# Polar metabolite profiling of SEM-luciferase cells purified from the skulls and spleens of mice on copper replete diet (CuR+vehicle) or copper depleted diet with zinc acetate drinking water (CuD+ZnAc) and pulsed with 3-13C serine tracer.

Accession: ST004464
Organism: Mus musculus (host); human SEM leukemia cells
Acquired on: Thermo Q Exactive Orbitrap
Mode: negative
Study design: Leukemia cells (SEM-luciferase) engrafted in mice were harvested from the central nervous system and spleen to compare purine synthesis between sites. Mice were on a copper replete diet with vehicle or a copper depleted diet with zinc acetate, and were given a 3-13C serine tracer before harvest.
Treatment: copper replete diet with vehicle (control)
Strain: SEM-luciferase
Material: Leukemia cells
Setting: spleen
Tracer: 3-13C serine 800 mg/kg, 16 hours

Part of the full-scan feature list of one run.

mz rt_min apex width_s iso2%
387.058 13.42 8.3e4 8 -
243.180 13.42 7.7e4 16 -
297.883 13.44 4.9e5 121 -
197.978 13.44 2.9e5 50 -
373.042 13.44 2.5e5 16 -
715.946 13.44 2.2e5 25 -
516.948 13.44 2.1e5 25 -
153.992 13.44 1.3e5 9 -
217.072 13.44 1.1e5 66 -
243.051 13.44 1.0e5 22 -
235.122 13.44 9.6e4 33 -
351.058 13.44 8.6e4 11 -
201.114 13.44 8.6e4 16 -
134.866 13.46 8.6e4 19 -
238.021 13.48 1.0e5 29 -
157.062 13.48 7.5e4 8 -
419.048 13.51 2.8e5 26 -
146.025 13.51 8.6e4 27 -
461.994 13.51 7.6e4 13 -
479.069 13.53 2.4e5 33 -
178.999 13.53 1.6e5 15 -
215.020 13.53 1.2e5 61 -
206.046 13.53 8.7e4 72 -
209.976 13.55 9.2e4 126 -
227.093 13.55 7.7e4 22 -
138.020 13.57 1.1e6 66 -
257.031 13.57 3.7e5 22 -
424.037 13.57 3.6e5 9 -
196.062 13.57 2.5e5 16 -
209.010 13.57 2.0e5 19 -
321.047 13.57 1.9e5 34 -
398.019 13.57 1.7e5 22 -
433.064 13.57 1.4e5 70 -
358.019 13.57 1.3e5 12 -
461.058 13.57 1.0e5 20 -
386.009 13.57 1.0e5 14 -
233.031 13.57 9.5e4 43 -
716.948 13.57 8.2e4 18 -
240.052 13.59 2.3e6 12 -
111.009 13.59 2.2e6 52 -
